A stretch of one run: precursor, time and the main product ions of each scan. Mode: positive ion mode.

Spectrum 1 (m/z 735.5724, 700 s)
717.593: 100, 716.731: 38, 677.572: 20
667.438: 17, 699.590: 17, 718.487: 13
649.310: 7, 698.886: 5, 679.438: 4
633.484: 4, 675.533: 4, 689.639: 4
703.673: 4, 690.590: 4, 700.569: 3
676.950: 3, 691.678: 3, 565.324: 3
666.580: 3, 707.673: 3, 611.307: 3
651.472: 3, 563.450: 2, 411.295: 2
661.727: 2, 581.479: 2, 647.463: 2
593.538: 2, 591.616: 2, 451.326: 2
441.282: 2, 491.397: 2, 531.341: 2

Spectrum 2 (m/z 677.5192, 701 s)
564.472: 100, 578.450: 51, 231.123: 16
546.431: 15, 344.234: 13, 447.346: 13
560.515: 7, 659.622: 7, 563.600: 7
649.492: 6, 465.446: 3

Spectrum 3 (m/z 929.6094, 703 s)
858.574: 100, 479.320: 75, 901.694: 41
911.645: 37, 727.498: 28, 840.553: 25
745.601: 24, 614.462: 19, 632.423: 15
390.231: 11, 451.391: 9, 277.121: 8
816.569: 6, 469.373: 4, 249.134: 4
461.324: 4, 653.558: 3, 744.981: 3
800.637: 3, 203.157: 2, 884.718: 2

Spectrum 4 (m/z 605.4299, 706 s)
547.347: 100, 587.508: 66, 588.418: 31
586.557: 14, 569.484: 8, 537.376: 5
549.380: 5, 401.160: 4, 395.313: 3
177.062: 3, 533.280: 3, 536.540: 3
559.529: 3, 479.390: 2, 322.215: 2
545.624: 2, 352.292: 2

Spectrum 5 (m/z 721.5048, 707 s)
703.596: 100, 653.396: 34, 702.810: 25
685.627: 17, 619.357: 15, 665.490: 11
637.378: 9, 704.528: 7, 581.360: 7
597.414: 6, 661.661: 5, 663.332: 5
585.288: 4, 635.480: 4, 652.430: 3
569.381: 3, 513.338: 3, 651.389: 3
675.683: 2, 693.701: 2, 679.555: 2
427.415: 2, 684.514: 2, 631.663: 2

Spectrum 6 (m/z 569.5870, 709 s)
285.266: 100, 551.380: 65, 286.264: 54
284.282: 50, 501.338: 38, 552.385: 10
513.364: 10, 533.449: 8, 483.418: 8
445.325: 6, 365.233: 5, 499.355: 4
500.458: 4, 433.273: 4, 537.415: 4
349.177: 3, 541.506: 3, 519.902: 3
443.385: 2, 293.136: 2, 323.316: 2
357.284: 2, 481.445: 2, 511.448: 2
523.438: 2, 427.352: 2

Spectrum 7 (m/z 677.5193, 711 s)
564.421: 100, 578.401: 20, 546.438: 19
231.117: 17, 659.556: 15, 344.219: 14
447.340: 13, 649.547: 4, 658.665: 4
560.431: 3, 213.084: 3, 565.107: 2

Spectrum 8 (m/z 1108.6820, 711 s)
717.380: 100, 1090.756: 75, 646.368: 9
545.330: 6, 789.674: 5, 1072.902: 2
1091.917: 2

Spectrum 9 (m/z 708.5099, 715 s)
551.328: 100, 495.265: 63, 607.390: 36
439.202: 17

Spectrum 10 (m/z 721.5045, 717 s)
703.558: 100, 653.529: 21, 702.742: 17
685.563: 16, 619.276: 13, 665.379: 9
704.528: 7, 663.596: 6, 597.221: 5
581.244: 5, 637.473: 5, 652.882: 5
675.689: 4, 427.252: 3, 569.350: 3
443.477: 3, 661.530: 3, 423.361: 3
513.545: 3, 635.440: 3, 467.398: 2
523.435: 2, 620.198: 2, 689.664: 2

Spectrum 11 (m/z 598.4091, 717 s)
513.302: 100, 581.423: 64, 580.539: 39
411.236: 29, 461.327: 19, 393.254: 16
479.346: 13, 579.528: 9, 435.344: 6
563.438: 6, 443.360: 4, 495.398: 4
447.310: 4, 514.073: 4, 135.060: 4
562.527: 3, 537.512: 3, 243.170: 3
417.376: 3, 367.279: 3, 365.261: 3
445.102: 3, 191.204: 2, 433.275: 2
530.433: 2, 277.215: 2

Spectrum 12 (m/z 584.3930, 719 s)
567.405: 100, 499.196: 76, 566.518: 66
461.332: 45, 565.504: 31, 411.283: 30
393.264: 30, 479.359: 22, 435.443: 12
443.367: 11, 549.424: 11, 523.325: 10
516.375: 10, 379.242: 10, 417.321: 8
548.580: 7, 481.448: 7, 515.343: 5
191.215: 5, 380.331: 5, 500.294: 4
547.466: 4, 482.460: 4, 135.017: 3
433.340: 3, 460.434: 3, 343.316: 3
367.193: 3, 361.215: 3, 375.285: 3
497.586: 3, 415.323: 3, 327.262: 2
349.343: 2, 243.194: 2, 365.250: 2

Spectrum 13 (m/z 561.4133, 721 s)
176.977: 100, 543.415: 21, 144.930: 11
493.307: 5, 542.615: 3, 561.408: 3
194.972: 2

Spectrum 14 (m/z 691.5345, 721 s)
578.448: 100, 560.471: 13, 245.158: 10
447.383: 8, 358.286: 7, 673.592: 7
663.551: 4, 550.401: 3, 579.104: 3
227.144: 2, 465.342: 2, 672.816: 2

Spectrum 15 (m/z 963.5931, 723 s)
513.295: 100, 892.551: 82, 935.646: 56
945.606: 30, 874.534: 29, 761.579: 28
614.452: 27, 779.551: 26, 632.433: 19
424.280: 18, 311.121: 18, 451.392: 11
283.104: 9, 495.278: 8, 469.393: 6
760.962: 4, 816.704: 4, 834.650: 4
918.658: 4, 800.698: 3, 850.516: 3
778.915: 3, 703.594: 3, 540.411: 3
379.209: 2, 653.522: 2, 723.484: 2
946.745: 2

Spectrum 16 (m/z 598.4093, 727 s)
513.258: 100, 580.527: 82, 581.388: 47
411.223: 20, 579.611: 17, 479.340: 15
393.199: 9, 562.526: 9, 461.310: 9
495.375: 5, 563.422: 5, 410.390: 4
435.288: 4, 447.232: 4, 537.437: 4
570.520: 3, 540.410: 3, 514.347: 3
343.177: 3, 332.220: 3, 535.409: 3
445.310: 3, 530.436: 3, 135.079: 3
516.583: 2, 405.402: 2, 409.393: 2
553.520: 2, 243.168: 2, 528.366: 2
582.060: 2

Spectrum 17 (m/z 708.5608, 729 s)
690.582: 100, 663.428: 46, 708.569: 40
691.502: 22, 672.508: 12, 689.580: 10
640.454: 10, 673.536: 7, 607.414: 6
650.601: 5, 652.372: 5, 346.196: 4
648.559: 3, 620.546: 3, 606.604: 2
664.562: 2, 676.580: 2, 639.483: 2
645.527: 2, 654.601: 2, 584.395: 2

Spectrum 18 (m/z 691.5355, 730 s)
578.385: 100, 245.141: 16, 560.443: 14
358.265: 9, 447.371: 9, 673.482: 5
663.583: 3, 465.368: 2, 227.165: 2
550.501: 2

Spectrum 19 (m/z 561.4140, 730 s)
176.979: 100, 543.336: 34, 144.950: 11
493.293: 6, 517.392: 3, 499.400: 3
367.250: 2

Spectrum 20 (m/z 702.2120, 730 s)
384.325: 100, 164.093: 53, 401.352: 35
385.328: 24, 355.070: 14, 355.301: 7
341.018: 6, 402.353: 6, 166.072: 5
281.048: 5, 105.069: 4, 223.063: 4
665.591: 3, 299.063: 3, 383.260: 3
371.372: 3, 382.180: 3, 121.099: 3
322.272: 3, 658.142: 3, 567.205: 2
491.964: 2, 159.116: 2, 337.364: 2
154.164: 2, 164.946: 2, 657.416: 2
285.000: 2, 284.988: 2, 405.756: 2
136.061: 2, 271.051: 2, 93.067: 2
213.982: 2, 635.780: 2

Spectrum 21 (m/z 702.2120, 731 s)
683.679: 100, 666.972: 56, 684.662: 54
665.705: 53, 445.142: 42, 429.114: 29
371.126: 23, 355.092: 12, 223.098: 8
297.128: 8, 519.148: 4, 281.040: 4
651.343: 3, 340.946: 2

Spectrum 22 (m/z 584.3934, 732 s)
567.446: 100, 499.234: 80, 566.666: 52
411.239: 41, 461.269: 41, 479.309: 29
393.259: 26, 565.644: 18, 549.412: 13
481.322: 12, 443.368: 12, 343.176: 11
332.313: 10, 417.331: 9, 435.381: 8
523.397: 7, 516.471: 7, 431.392: 6
367.300: 5, 135.035: 5, 433.377: 5
548.561: 3, 415.383: 3, 502.610: 3
455.458: 3, 349.328: 3, 497.588: 3
361.293: 2, 531.485: 2, 295.196: 2
383.308: 2, 515.417: 2, 277.223: 2
500.067: 2, 347.305: 2

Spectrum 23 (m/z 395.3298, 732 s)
395.334: 100, 377.319: 16, 311.236: 11
159.116: 6, 293.226: 5, 145.101: 5
147.117: 4, 269.226: 4, 133.101: 3
269.189: 3, 251.179: 3, 109.101: 3
213.163: 3, 199.148: 3, 325.252: 3
307.242: 3, 95.085: 2, 173.132: 2
97.101: 2, 123.117: 2, 161.132: 2
253.194: 2, 255.210: 2, 111.116: 2
283.241: 2, 125.132: 2, 241.194: 2
107.085: 2, 121.101: 2, 187.148: 2
185.132: 2, 297.257: 1, 227.179: 1
135.116: 1, 201.164: 1, 335.272: 1

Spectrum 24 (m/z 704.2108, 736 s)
686.539: 100, 685.568: 99, 669.001: 79
447.120: 59, 425.380: 41, 431.136: 36
445.130: 26, 667.713: 25, 429.095: 20
590.394: 19, 446.142: 19, 373.037: 18
371.090: 15, 430.108: 14, 357.097: 14
591.496: 13, 372.036: 13, 426.471: 13
687.405: 12, 563.561: 11, 635.494: 11
667.099: 9, 223.038: 8, 355.143: 8
572.482: 8, 636.540: 6, 465.202: 6
281.010: 6, 299.016: 5, 521.178: 5
604.537: 5, 356.031: 5, 669.658: 5
536.556: 5, 528.547: 4, 648.522: 4

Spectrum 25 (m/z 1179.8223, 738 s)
1161.812: 100, 1135.999: 32, 1147.780: 21
1143.880: 19, 1122.002: 16, 1162.844: 14
923.796: 12, 1099.011: 10, 766.699: 8
677.830: 8, 627.593: 8, 721.450: 8
628.589: 7, 726.730: 7, 873.801: 7
1053.875: 7, 1103.811: 6, 448.201: 6
1079.513: 6, 1067.772: 6, 760.496: 5
1093.893: 5, 1082.839: 5, 740.795: 5
1118.129: 5, 783.831: 5, 833.545: 5
961.042: 4, 902.024: 4, 678.836: 4
537.468: 4, 867.812: 4, 1066.013: 4
1047.893: 4, 1092.656: 4, 1137.060: 4

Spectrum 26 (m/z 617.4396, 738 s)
176.971: 100, 599.472: 21, 144.938: 12
251.004: 6, 543.431: 4, 598.515: 3
600.505: 2, 350.200: 2, 549.461: 2

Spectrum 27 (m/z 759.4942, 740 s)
485.327: 100, 741.637: 34, 701.657: 32
257.204: 28, 553.353: 24, 349.312: 14
683.668: 14, 740.604: 9, 665.701: 8
567.383: 7, 623.539: 6, 723.683: 6
275.186: 5, 211.025: 4, 691.502: 3
541.488: 3, 703.519: 2, 727.679: 2
201.089: 2, 483.356: 2, 742.727: 2

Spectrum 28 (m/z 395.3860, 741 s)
377.336: 100, 311.226: 29, 269.184: 11
297.273: 9, 325.263: 9, 283.200: 9
359.357: 8, 255.140: 8, 241.134: 7
339.350: 5, 118.107: 5, 227.128: 5
293.248: 5, 378.441: 5, 247.162: 4
251.175: 4, 159.083: 4, 271.176: 4
213.261: 4, 307.268: 4, 145.137: 4
337.263: 3, 185.117: 3, 335.410: 3
147.125: 3, 253.182: 2, 133.096: 2
199.190: 2, 367.356: 2, 201.074: 2

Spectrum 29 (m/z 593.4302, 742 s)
535.316: 100, 575.489: 92, 574.539: 19
557.496: 8, 525.253: 6, 353.249: 3
467.350: 3, 537.322: 3, 547.465: 3
576.458: 3, 352.246: 3, 533.463: 3
549.491: 2, 551.575: 2, 469.357: 2

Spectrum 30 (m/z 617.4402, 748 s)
177.013: 100, 599.520: 33, 144.946: 13
600.498: 9, 549.410: 7, 251.042: 5
543.451: 5, 581.505: 5, 598.683: 3
561.512: 2, 493.285: 2, 423.348: 2

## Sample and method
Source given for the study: soil microbial community
MS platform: LTQ Orbitrap Velos Pro
Treatment: dry soil, no rewetting
Method: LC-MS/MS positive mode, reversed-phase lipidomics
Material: arid grassland soil
Time: 0 min after wet-up
Data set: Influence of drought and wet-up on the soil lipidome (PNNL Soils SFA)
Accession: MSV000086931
